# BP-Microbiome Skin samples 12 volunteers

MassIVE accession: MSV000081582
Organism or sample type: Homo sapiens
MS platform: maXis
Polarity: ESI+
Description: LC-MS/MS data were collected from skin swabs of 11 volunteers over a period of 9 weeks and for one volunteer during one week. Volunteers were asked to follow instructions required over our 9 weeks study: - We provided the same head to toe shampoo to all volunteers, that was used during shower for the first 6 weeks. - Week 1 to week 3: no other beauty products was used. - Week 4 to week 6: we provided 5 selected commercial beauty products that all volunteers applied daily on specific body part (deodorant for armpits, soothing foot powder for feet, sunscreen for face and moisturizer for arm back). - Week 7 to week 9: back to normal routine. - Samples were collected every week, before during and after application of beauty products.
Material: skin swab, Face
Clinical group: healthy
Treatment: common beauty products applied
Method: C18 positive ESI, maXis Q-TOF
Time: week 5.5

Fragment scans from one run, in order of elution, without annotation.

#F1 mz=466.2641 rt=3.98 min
227.131|1.00 / 261.135|1.00 / 245.138|0.96 / 174.096|0.92 / 89.061|0.87 / 215.136|0.83 / 152.031|0.81 / 210.158|0.76 / 310.037|0.70 / 161.134|0.69 / 135.082|0.67 / 251.128|0.67 / 167.070|0.66 / 403.210|0.66 / 259.102|0.65 / 167.101|0.64 / 267.179|0.64 / 357.129|0.64 / 431.275|0.64 / 179.072|0.61 / 295.083|0.61 / 357.182|0.61 / 156.099|0.60 / 165.126|0.60 / 243.185|0.60 / 399.244|0.60 / 175.100|0.59 / 210.126|0.59

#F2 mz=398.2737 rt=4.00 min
398.274|1.00 / 229.145|0.65 / 191.128|0.62 / 345.201|0.59 / 171.084|0.58 / 203.145|0.57 / 265.181|0.57 / 103.079|0.56 / 309.229|0.56 / 297.183|0.53 / 274.178|0.51 / 154.092|0.49 / 352.194|0.49 / 148.088|0.48 / 310.839|0.48 / 329.162|0.47 / 365.219|0.46 / 380.219|0.46 / 121.106|0.45 / 396.167|0.45 / 187.139|0.44 / 304.913|0.44 / 191.103|0.44 / 147.103|0.42 / 310.062|0.41 / 347.191|0.41 / 286.190|0.40 / 249.161|0.39

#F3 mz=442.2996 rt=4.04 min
442.300|1.00 / 103.076|0.37 / 147.102|0.31 / 148.108|0.30 / 109.065|0.17 / 405.220|0.17 / 409.228|0.16 / 191.131|0.15 / 302.122|0.15 / 385.260|0.14 / 424.251|0.14 / 112.088|0.14 / 159.097|0.13 / 89.060|0.13 / 123.085|0.13 / 406.230|0.13 / 298.965|0.13 / 235.149|0.12 / 407.272|0.12 / 416.162|0.12 / 169.114|0.12 / 326.122|0.12 / 340.167|0.12 / 118.097|0.12 / 391.210|0.12 / 141.054|0.11 / 165.092|0.11 / 310.990|0.11

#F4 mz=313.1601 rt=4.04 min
313.161|1.00 / 149.060|0.58 / 147.120|0.31 / 248.982|0.31 / 251.162|0.29 / 197.133|0.26 / 215.039|0.25 / 295.199|0.25 / 311.137|0.25 / 93.071|0.24 / 161.096|0.21 / 207.102|0.21 / 265.110|0.20 / 266.900|0.19 / 279.152|0.16 / 290.027|0.16 / 234.125|0.15 / 294.970|0.14 / 261.109|0.11 / 135.091|0.07 / 310.058|0.06 / 175.044|0.03 / 225.928|0.03

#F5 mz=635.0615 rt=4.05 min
133.088|1.00 / 417.148|0.67 / 184.122|0.54 / 181.049|0.52 / 199.125|0.49 / 385.128|0.47 / 569.157|0.47 / 580.337|0.47 / 633.332|0.46 / 281.138|0.46 / 183.093|0.45 / 265.159|0.45 / 116.989|0.43 / 481.125|0.43 / 397.213|0.43 / 313.227|0.42 / 155.100|0.40 / 256.173|0.40 / 264.092|0.40 / 123.045|0.38 / 107.046|0.37 / 265.080|0.37 / 291.125|0.37 / 579.217|0.37 / 617.620|0.37 / 99.048|0.36 / 175.099|0.35 / 365.138|0.35

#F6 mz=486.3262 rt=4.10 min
486.326|1.00 / 103.074|0.32 / 147.100|0.32 / 159.114|0.24 / 146.118|0.22 / 151.083|0.22 / 440.128|0.19 / 231.133|0.19 / 143.106|0.18 / 265.133|0.18 / 89.057|0.17 / 373.243|0.17 / 257.074|0.16 / 101.072|0.16 / 195.106|0.15 / 243.085|0.15 / 395.183|0.15 / 191.122|0.15 / 358.818|0.15 / 135.119|0.15 / 346.898|0.15 / 432.252|0.14 / 449.297|0.14 / 297.176|0.14 / 309.212|0.14 / 411.233|0.13 / 483.268|0.13 / 114.092|0.13

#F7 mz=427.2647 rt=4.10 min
427.268|1.00 / 183.098|0.75 / 244.128|0.68 / 409.220|0.60 / 97.036|0.57 / 425.261|0.50 / 86.057|0.48 / 190.096|0.47 / 315.087|0.47 / 425.291|0.47 / 266.163|0.46 / 411.193|0.46 / 227.136|0.45 / 410.185|0.44 / 191.133|0.42 / 357.275|0.42 / 85.064|0.40 / 328.157|0.40 / 412.358|0.40 / 176.153|0.38 / 253.140|0.38 / 143.068|0.37 / 334.198|0.37 / 89.067|0.36 / 181.086|0.36 / 237.146|0.36 / 300.066|0.36 / 371.176|0.36

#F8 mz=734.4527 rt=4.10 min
734.448|1.00 / 142.074|0.65 / 717.428|0.65 / 587.851|0.62 / 303.180|0.61 / 281.131|0.59 / 458.223|0.59 / 676.036|0.59 / 337.263|0.57 / 503.142|0.55 / 221.125|0.54 / 133.087|0.53 / 421.247|0.51 / 488.271|0.50 / 503.798|0.49 / 617.136|0.49 / 155.065|0.48 / 171.097|0.48 / 445.223|0.48 / 339.115|0.48 / 730.877|0.48 / 176.045|0.47 / 399.121|0.47 / 211.163|0.46 / 134.848|0.45 / 215.131|0.45 / 225.119|0.44 / 498.680|0.44

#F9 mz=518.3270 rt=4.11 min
89.060|1.00 / 199.120|0.74 / 133.088|0.66 / 121.104|0.60 / 322.195|0.53 / 219.075|0.49 / 379.901|0.44 / 221.141|0.42 / 237.134|0.42 / 479.025|0.41 / 229.067|0.41 / 516.518|0.39 / 309.190|0.37 / 219.116|0.37 / 177.114|0.36 / 418.892|0.35 / 419.066|0.34 / 221.089|0.34 / 227.184|0.34 / 328.254|0.34 / 307.187|0.33 / 131.084|0.32 / 132.847|0.31 / 337.247|0.31 / 356.033|0.31 / 381.053|0.31 / 516.193|0.31 / 125.091|0.30

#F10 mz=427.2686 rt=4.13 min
377.275|1.00 / 82.028|0.58 / 93.073|0.58 / 225.136|0.57 / 123.118|0.54 / 233.177|0.52 / 376.221|0.50 / 125.058|0.49 / 155.098|0.47 / 268.145|0.46 / 151.118|0.46 / 139.113|0.45 / 229.136|0.45 / 402.109|0.44 / 165.090|0.43 / 256.179|0.42 / 331.069|0.42 / 143.106|0.41 / 169.129|0.41 / 223.131|0.39 / 206.057|0.38 / 302.201|0.37 / 391.231|0.37 / 163.111|0.37 / 219.140|0.37 / 260.893|0.37 / 324.132|0.37 / 277.218|0.36

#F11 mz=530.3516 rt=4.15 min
530.354|1.00 / 103.077|0.74 / 459.305|0.36 / 434.152|0.28 / 513.343|0.27 / 407.236|0.26 / 117.032|0.25 / 345.160|0.25 / 387.205|0.25 / 203.126|0.24 / 249.883|0.24 / 471.229|0.24 / 477.296|0.24 / 147.105|0.23 / 291.125|0.23 / 295.216|0.23 / 206.097|0.22 / 233.089|0.22 / 191.133|0.21 / 211.165|0.21 / 175.094|0.21 / 441.163|0.21 / 167.111|0.20 / 315.211|0.20 / 397.221|0.20 / 519.550|0.20 / 373.193|0.20 / 169.101|0.19

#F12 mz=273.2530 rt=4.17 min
212.201|1.00 / 273.250|0.83 / 183.141|0.37 / 195.137|0.35 / 193.131|0.30 / 229.127|0.28 / 196.096|0.26 / 257.243|0.25 / 213.209|0.21 / 221.187|0.21 / 123.122|0.21 / 255.162|0.19 / 217.061|0.07

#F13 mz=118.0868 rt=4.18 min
118.088|1.00 / 97.162|0.28 / 96.025|0.17

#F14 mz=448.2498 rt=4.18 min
413.215|1.00 / 245.141|0.84 / 227.125|0.77 / 243.119|0.46 / 217.111|0.45 / 189.107|0.42 / 207.106|0.29 / 153.086|0.28 / 124.082|0.27 / 97.095|0.26 / 262.141|0.26 / 393.268|0.26 / 285.051|0.25 / 99.042|0.24 / 224.091|0.24 / 114.090|0.23 / 123.081|0.23 / 171.107|0.23 / 189.135|0.23 / 432.232|0.23 / 163.109|0.23 / 429.253|0.23 / 365.142|0.23 / 428.261|0.23 / 395.262|0.22 / 434.251|0.22 / 166.087|0.22 / 288.080|0.22

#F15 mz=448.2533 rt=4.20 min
433.207|1.00 / 155.070|0.90 / 187.096|0.45 / 413.212|0.37 / 227.126|0.37 / 434.212|0.31 / 411.271|0.27 / 173.082|0.25 / 389.173|0.24 / 217.106|0.22 / 156.072|0.20 / 123.080|0.19 / 172.100|0.18 / 174.140|0.17 / 396.132|0.17 / 167.075|0.17 / 317.244|0.17 / 371.184|0.16 / 191.896|0.16 / 219.116|0.16 / 229.167|0.16 / 279.235|0.15 / 359.183|0.15 / 245.083|0.15 / 431.233|0.14 / 166.123|0.14 / 199.100|0.14 / 246.136|0.14

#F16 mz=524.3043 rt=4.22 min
227.127|1.00 / 487.250|0.66 / 189.113|0.56 / 522.318|0.44 / 247.169|0.42 / 171.136|0.39 / 245.138|0.39 / 472.245|0.38 / 190.118|0.36 / 471.256|0.36 / 488.255|0.35 / 125.096|0.35 / 212.125|0.34 / 137.102|0.34 / 124.079|0.33 / 197.108|0.33 / 184.075|0.32 / 490.272|0.32 / 326.916|0.32 / 203.143|0.31 / 327.146|0.31 / 415.234|0.31 / 261.106|0.30 / 499.000|0.30 / 490.787|0.29 / 413.247|0.29 / 424.427|0.29 / 474.255|0.29

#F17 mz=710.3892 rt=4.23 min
278.189|1.00 / 509.970|0.74 / 99.056|0.68 / 689.240|0.62 / 80.054|0.58 / 219.105|0.56 / 277.050|0.56 / 511.291|0.56 / 645.274|0.54 / 450.178|0.54 / 509.230|0.53 / 326.107|0.52 / 412.145|0.52 / 149.060|0.51 / 301.107|0.51 / 528.959|0.51 / 525.325|0.50 / 622.367|0.49 / 695.187|0.49 / 467.281|0.48 / 505.813|0.48 / 287.086|0.47 / 236.058|0.46 / 293.191|0.46 / 373.093|0.45 / 322.081|0.42 / 223.131|0.41 / 225.080|0.41

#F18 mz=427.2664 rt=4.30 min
425.219|1.00 / 151.132|0.84 / 425.250|0.84 / 391.220|0.82 / 379.077|0.71 / 387.366|0.68 / 425.288|0.68 / 385.150|0.66 / 386.185|0.64 / 149.099|0.62 / 359.222|0.62 / 361.667|0.61 / 395.237|0.61 / 224.988|0.60 / 377.271|0.60 / 427.271|0.59 / 123.081|0.58 / 253.197|0.56 / 393.240|0.52 / 251.164|0.51 / 187.107|0.50 / 190.151|0.50 / 268.132|0.49 / 367.142|0.47 / 215.103|0.46 / 127.076|0.43 / 189.127|0.43 / 387.208|0.43

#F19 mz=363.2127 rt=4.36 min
361.116|1.00 / 155.110|0.62 / 249.151|0.53 / 107.965|0.52 / 177.091|0.52 / 167.071|0.51 / 209.151|0.51 / 198.111|0.49 / 245.132|0.48 / 182.053|0.47 / 235.088|0.47 / 116.039|0.45 / 281.008|0.45 / 106.039|0.44 / 137.092|0.43 / 345.216|0.43 / 293.163|0.39 / 328.236|0.39 / 347.276|0.37 / 184.109|0.36 / 312.222|0.36 / 271.165|0.35 / 333.134|0.34 / 345.206|0.34 / 220.177|0.33 / 326.237|0.31 / 306.971|0.30 / 345.256|0.21

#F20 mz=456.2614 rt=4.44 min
239.125|1.00 / 240.129|0.25 / 95.086|0.15 / 205.125|0.11 / 195.098|0.09 / 304.094|0.09 / 173.132|0.08 / 239.174|0.08 / 359.025|0.08 / 277.112|0.08 / 454.286|0.08 / 249.092|0.07 / 257.150|0.07 / 279.112|0.07 / 292.106|0.07 / 453.351|0.07 / 213.918|0.06 / 235.127|0.06 / 163.055|0.06 / 358.885|0.06 / 242.107|0.06 / 336.094|0.06 / 440.303|0.06 / 245.138|0.06 / 152.860|0.06 / 423.269|0.06 / 273.185|0.06 / 440.224|0.05

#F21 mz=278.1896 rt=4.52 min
219.099|1.00 / 262.119|0.95 / 233.080|0.83 / 149.021|0.75 / 233.138|0.75 / 204.852|0.68 / 101.063|0.63 / 106.073|0.62 / 231.115|0.52 / 218.111|0.51 / 273.110|0.50 / 177.096|0.42 / 193.120|0.39

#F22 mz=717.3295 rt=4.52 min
221.138|1.00 / 223.140|0.75 / 167.106|0.70 / 243.151|0.60 / 646.330|0.54 / 553.370|0.52 / 215.177|0.52 / 683.387|0.52 / 352.206|0.51 / 374.235|0.51 / 307.122|0.49 / 199.120|0.48 / 389.197|0.47 / 480.715|0.47 / 701.181|0.47 / 325.186|0.46 / 714.955|0.46 / 401.249|0.44 / 131.041|0.43 / 517.102|0.43 / 595.366|0.43 / 168.110|0.42 / 174.075|0.42 / 177.051|0.42 / 206.126|0.42 / 213.123|0.42 / 173.085|0.41 / 465.199|0.40

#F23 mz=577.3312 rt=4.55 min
102.070|1.00 / 577.333|0.95 / 450.115|0.78 / 565.667|0.77 / 221.155|0.76 / 270.845|0.75 / 213.169|0.68 / 539.278|0.68 / 289.083|0.65 / 349.198|0.62 / 519.279|0.61 / 87.043|0.60 / 239.135|0.57 / 363.165|0.57 / 405.153|0.57 / 226.077|0.54 / 273.718|0.54 / 575.320|0.53 / 267.144|0.52 / 475.122|0.52 / 89.056|0.51 / 220.127|0.51 / 353.188|0.51 / 419.226|0.51 / 251.164|0.50 / 562.291|0.50 / 486.323|0.49 / 113.069|0.48

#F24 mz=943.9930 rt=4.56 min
325.099|1.00 / 943.984|0.95 / 942.119|0.66 / 795.469|0.59 / 209.093|0.58 / 472.218|0.58 / 195.067|0.57 / 561.217|0.55 / 597.351|0.53 / 369.244|0.51 / 210.078|0.50 / 313.094|0.50 / 165.051|0.47 / 699.128|0.47 / 140.053|0.46 / 174.067|0.46 / 556.723|0.46 / 707.892|0.45 / 243.135|0.44 / 641.195|0.44 / 883.312|0.43 / 739.242|0.42 / 378.090|0.41 / 547.145|0.41 / 353.012|0.40 / 549.304|0.40 / 221.078|0.39 / 237.104|0.39

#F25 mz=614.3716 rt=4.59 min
273.241|1.00 / 237.216|0.84 / 255.230|0.60 / 133.084|0.55 / 356.716|0.39 / 175.110|0.37 / 560.515|0.36 / 221.137|0.35 / 369.653|0.35 / 282.182|0.34 / 179.112|0.34 / 195.034|0.33 / 145.056|0.32 / 374.227|0.31 / 219.119|0.30 / 97.066|0.29 / 177.109|0.29 / 207.137|0.29 / 507.191|0.29 / 154.094|0.28 / 588.994|0.28 / 168.112|0.28 / 161.058|0.27 / 271.175|0.27 / 88.045|0.27 / 376.083|0.27 / 397.181|0.27 / 87.042|0.26

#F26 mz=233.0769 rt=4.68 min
233.079|1.00 / 141.127|0.48 / 214.108|0.40 / 129.071|0.33 / 217.135|0.27

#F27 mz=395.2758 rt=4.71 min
262.141|1.00 / 239.088|0.94 / 271.168|0.84 / 315.204|0.84 / 143.080|0.82 / 107.083|0.81 / 179.033|0.74 / 239.168|0.74 / 189.105|0.73 / 361.202|0.73 / 130.046|0.71 / 125.095|0.70 / 256.176|0.66 / 357.107|0.66 / 337.100|0.65 / 379.255|0.65 / 107.050|0.64 / 262.118|0.64 / 377.237|0.62 / 369.218|0.61 / 363.249|0.60 / 252.893|0.57 / 225.146|0.56 / 339.156|0.56 / 375.239|0.56 / 392.946|0.56 / 126.101|0.52 / 351.684|0.52

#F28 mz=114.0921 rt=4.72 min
114.092|1.00 / 91.543|0.27

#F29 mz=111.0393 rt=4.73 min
92.985|1.00 / 79.019|0.86 / 99.013|0.71 / 96.007|0.67

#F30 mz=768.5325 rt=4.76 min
365.276|1.00 / 366.280|0.17 / 308.270|0.16 / 240.234|0.14 / 262.217|0.13 / 133.088|0.10 / 271.275|0.09 / 307.265|0.09 / 221.132|0.08 / 89.059|0.08 / 457.275|0.08 / 118.047|0.07 / 122.873|0.07 / 284.180|0.07 / 300.193|0.07 / 417.274|0.07 / 321.289|0.07 / 137.130|0.07 / 367.267|0.07 / 281.098|0.06 / 177.109|0.06 / 143.106|0.06 / 381.243|0.06 / 146.094|0.06 / 405.201|0.06 / 234.065|0.06 / 264.228|0.06 / 684.629|0.06

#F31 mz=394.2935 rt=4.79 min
104.074|1.00 / 394.295|0.70 / 335.217|0.35 / 111.120|0.33 / 206.160|0.32 / 102.090|0.31 / 143.073|0.31 / 361.032|0.31 / 376.280|0.31 / 108.089|0.29 / 379.174|0.29 / 361.236|0.28 / 213.110|0.27 / 160.094|0.26 / 215.162|0.26 / 356.176|0.26 / 95.959|0.25 / 149.101|0.25 / 173.119|0.25 / 367.192|0.25 / 185.078|0.24 / 187.104|0.24 / 220.165|0.23 / 256.087|0.22 / 359.247|0.22 / 217.105|0.21 / 352.852|0.21 / 377.257|0.21

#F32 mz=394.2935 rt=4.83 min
394.294|1.00 / 101.097|0.25 / 105.077|0.23 / 209.114|0.17 / 310.969|0.17 / 378.234|0.17 / 329.217|0.16 / 149.087|0.15 / 104.068|0.14 / 248.101|0.13 / 379.158|0.13 / 132.088|0.13 / 107.089|0.12 / 161.091|0.12 / 331.211|0.12 / 358.189|0.12 / 355.996|0.11 / 145.049|0.10 / 184.076|0.10 / 291.230|0.09 / 377.264|0.09 / 200.117|0.09 / 324.161|0.09 / 354.078|0.08 / 378.295|0.08 / 217.149|0.07 / 357.219|0.07 / 189.086|0.04

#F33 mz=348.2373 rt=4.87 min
189.111|1.00 / 125.095|0.96 / 313.204|0.57 / 171.100|0.52 / 314.207|0.35 / 97.102|0.34 / 190.120|0.34 / 332.246|0.32 / 230.133|0.31 / 333.305|0.30 / 330.177|0.28 / 111.080|0.28 / 97.072|0.27 / 295.223|0.27 / 262.102|0.26 / 110.103|0.24 / 126.109|0.24 / 190.947|0.23 / 126.136|0.22 / 295.192|0.22 / 169.122|0.21 / 247.097|0.21 / 211.130|0.20 / 293.204|0.20 / 139.108|0.19 / 293.058|0.19 / 325.931|0.19 / 287.857|0.19

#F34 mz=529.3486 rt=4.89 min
529.351|1.00 / 133.088|0.51 / 124.077|0.29 / 494.317|0.25 / 307.209|0.25 / 211.145|0.25 / 201.043|0.24 / 327.078|0.23 / 495.359|0.23 / 507.500|0.23 / 221.136|0.22 / 285.179|0.22 / 234.150|0.22 / 333.175|0.22 / 383.152|0.21 / 230.937|0.21 / 299.171|0.21 / 337.138|0.21 / 126.098|0.20 / 143.109|0.20 / 414.242|0.20 / 121.106|0.19 / 179.067|0.19 / 227.116|0.19 / 391.174|0.19 / 331.240|0.19 / 487.315|0.19 / 495.328|0.19

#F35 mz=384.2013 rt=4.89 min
201.114|1.00 / 97.064|0.36 / 284.166|0.35 / 151.111|0.32 / 179.168|0.29 / 284.086|0.29 / 123.081|0.28 / 127.114|0.28 / 195.106|0.28 / 364.288|0.26 / 109.100|0.25 / 376.214|0.25 / 179.102|0.25 / 284.257|0.25 / 351.267|0.23 / 81.068|0.23 / 217.082|0.23 / 298.268|0.23 / 350.239|0.22 / 360.273|0.22 / 365.180|0.22 / 323.174|0.21 / 365.222|0.21 / 367.874|0.18 / 259.134|0.17 / 270.184|0.17 / 329.253|0.15 / 369.241|0.15

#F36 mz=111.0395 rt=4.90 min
100.028|1.00 / 99.017|0.84 / 88.023|0.80 / 97.953|0.27 / 87.013|0.23

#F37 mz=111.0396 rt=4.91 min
99.013|1.00 / 87.006|0.97 / 97.028|0.96 / 79.017|0.93 / 92.935|0.72 / 102.028|0.71

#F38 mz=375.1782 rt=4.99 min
375.182|1.00 / 309.247|0.55 / 204.204|0.45 / 340.258|0.45 / 277.248|0.44 / 173.132|0.42 / 115.088|0.38 / 153.091|0.38 / 317.205|0.38 / 125.100|0.36 / 360.167|0.32 / 217.146|0.30 / 341.231|0.30 / 160.920|0.29 / 167.078|0.29 / 173.111|0.28 / 311.190|0.28 / 359.048|0.27 / 344.238|0.25 / 187.088|0.24 / 341.202|0.24 / 373.232|0.24 / 196.046|0.23 / 319.173|0.22 / 171.095|0.21 / 339.126|0.08 / 166.824|0.04

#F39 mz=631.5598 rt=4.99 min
316.285|1.00 / 177.123|0.54 / 629.304|0.53 / 174.140|0.45 / 361.213|0.44 / 137.060|0.43 / 280.299|0.43 / 131.082|0.42 / 415.327|0.42 / 167.073|0.40 / 307.142|0.40 / 87.082|0.40 / 433.129|0.39 / 123.085|0.38 / 502.292|0.36 / 130.900|0.36 / 287.103|0.36 / 295.220|0.36 / 133.084|0.34 / 280.270|0.34 / 318.903|0.34 / 335.180|0.34 / 422.178|0.34 / 318.172|0.33 / 387.268|0.33 / 391.135|0.33 / 319.180|0.32 / 591.250|0.32

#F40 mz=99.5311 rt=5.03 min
99.534|1.00 / 97.030|0.68 / 88.027|0.63 / 90.527|0.60 / 88.264|0.26 / 87.975|0.10

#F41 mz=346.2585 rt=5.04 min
293.213|1.00 / 181.128|0.80 / 249.129|0.80 / 198.021|0.76 / 119.082|0.75 / 173.119|0.73 / 232.001|0.69 / 302.008|0.68 / 241.233|0.64 / 133.084|0.63 / 327.203|0.63 / 136.075|0.60 / 323.056|0.59 / 164.980|0.56 / 266.219|0.56 / 346.262|0.56 / 225.137|0.55 / 313.238|0.55 / 229.154|0.53 / 311.225|0.53 / 99.080|0.52 / 278.889|0.52 / 126.101|0.51 / 259.140|0.51 / 329.130|0.51 / 171.064|0.49 / 293.000|0.49 / 331.200|0.47

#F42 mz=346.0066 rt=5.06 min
294.216|1.00 / 185.119|0.46 / 224.246|0.45 / 189.113|0.43 / 260.181|0.43 / 163.073|0.43 / 293.219|0.42 / 120.091|0.40 / 195.104|0.38 / 229.076|0.38 / 275.239|0.38 / 135.116|0.35 / 197.110|0.35 / 111.046|0.34 / 137.022|0.34 / 173.116|0.33 / 226.164|0.33 / 243.116|0.33 / 107.046|0.32 / 137.129|0.32 / 161.091|0.31 / 193.126|0.29 / 241.232|0.28 / 274.900|0.28 / 205.034|0.27 / 346.010|0.27 / 265.207|0.24 / 311.270|0.19

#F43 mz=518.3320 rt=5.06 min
498.480|1.00 / 188.125|0.86 / 483.206|0.67 / 327.210|0.65 / 421.304|0.57 / 168.190|0.56 / 245.129|0.56 / 335.173|0.56 / 99.044|0.56 / 262.064|0.50 / 304.233|0.50 / 408.846|0.50 / 395.835|0.49 / 487.262|0.48 / 188.144|0.46 / 205.122|0.46 / 227.122|0.46 / 183.139|0.45 / 501.320|0.44 / 461.057|0.44 / 518.332|0.43 / 304.132|0.41 / 429.091|0.41 / 221.077|0.39 / 262.125|0.39 / 273.179|0.39 / 341.176|0.38 / 370.204|0.38

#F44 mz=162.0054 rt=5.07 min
143.994|1.00 / 120.983|0.69 / 139.977|0.37 / 84.958|0.35 / 109.974|0.13

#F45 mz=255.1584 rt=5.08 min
227.129|1.00 / 149.065|0.28 / 181.124|0.26 / 83.088|0.26 / 158.874|0.25 / 135.123|0.25 / 173.093|0.25 / 241.931|0.25 / 95.088|0.24 / 163.071|0.23 / 136.121|0.22 / 163.123|0.21 / 228.126|0.21 / 125.031|0.20 / 239.147|0.20 / 221.202|0.19 / 131.971|0.19 / 105.044|0.18 / 127.074|0.18 / 255.162|0.18 / 98.065|0.17 / 217.926|0.14 / 145.106|0.12 / 233.223|0.07 / 125.051|0.06

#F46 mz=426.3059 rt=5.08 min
171.138|1.00 / 93.073|0.57 / 196.868|0.53 / 205.132|0.46 / 368.195|0.44 / 109.065|0.41 / 371.222|0.41 / 134.065|0.38 / 409.216|0.37 / 224.136|0.36 / 245.145|0.36 / 424.210|0.36 / 133.068|0.36 / 146.104|0.36 / 177.091|0.36 / 228.117|0.36 / 325.157|0.36 / 220.930|0.35 / 303.218|0.34 / 411.270|0.34 / 99.054|0.33 / 388.164|0.32 / 173.072|0.31 / 337.233|0.31 / 358.088|0.28 / 409.282|0.27 / 410.194|0.27 / 208.137|0.26

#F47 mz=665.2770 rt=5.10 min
665.276|1.00 / 453.195|0.25 / 352.199|0.18 / 532.384|0.16 / 87.048|0.15 / 226.116|0.15 / 355.111|0.15 / 89.061|0.15 / 261.109|0.13 / 277.136|0.13 / 383.241|0.13 / 462.865|0.13 / 593.069|0.13 / 648.323|0.13 / 460.085|0.13 / 413.292|0.12 / 645.390|0.12 / 459.113|0.12 / 285.072|0.12 / 391.914|0.12 / 624.820|0.12 / 149.087|0.12 / 467.144|0.12 / 461.122|0.11 / 656.605|0.11 / 663.479|0.11 / 467.264|0.11 / 644.517|0.11

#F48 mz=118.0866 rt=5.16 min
118.088|1.00 / 75.208|0.29 / 102.167|0.18

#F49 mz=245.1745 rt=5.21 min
245.176|1.00 / 227.199|0.47 / 135.115|0.37 / 95.091|0.33 / 97.062|0.29 / 164.113|0.27 / 210.193|0.27 / 205.008|0.23 / 153.125|0.23 / 191.175|0.23 / 171.170|0.22 / 137.127|0.20 / 121.117|0.19 / 219.102|0.19 / 98.983|0.19 / 133.107|0.19 / 147.165|0.18 / 154.129|0.18 / 199.164|0.16 / 218.155|0.16 / 216.965|0.16 / 229.175|0.15 / 204.107|0.13 / 115.073|0.07 / 184.986|0.06 / 208.174|0.05

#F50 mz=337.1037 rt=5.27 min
337.103|1.00 / 286.254|0.53 / 204.107|0.47 / 299.174|0.46 / 240.230|0.46 / 184.074|0.43 / 209.113|0.40 / 243.039|0.40 / 321.164|0.39 / 335.217|0.37 / 195.092|0.35 / 125.102|0.34 / 301.162|0.30 / 107.083|0.29 / 203.165|0.23 / 321.379|0.10

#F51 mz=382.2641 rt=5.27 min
382.265|1.00 / 180.849|0.48 / 135.100|0.41 / 107.085|0.39 / 339.071|0.39 / 355.092|0.39 / 169.013|0.38 / 275.909|0.38 / 380.308|0.35 / 329.249|0.32 / 169.088|0.32 / 242.042|0.31 / 140.168|0.30 / 333.149|0.30 / 117.092|0.29 / 237.134|0.27 / 240.868|0.27 / 365.252|0.27 / 256.233|0.25 / 197.111|0.24 / 351.210|0.22 / 343.128|0.22 / 329.195|0.20 / 363.252|0.18 / 325.677|0.12 / 353.962|0.05
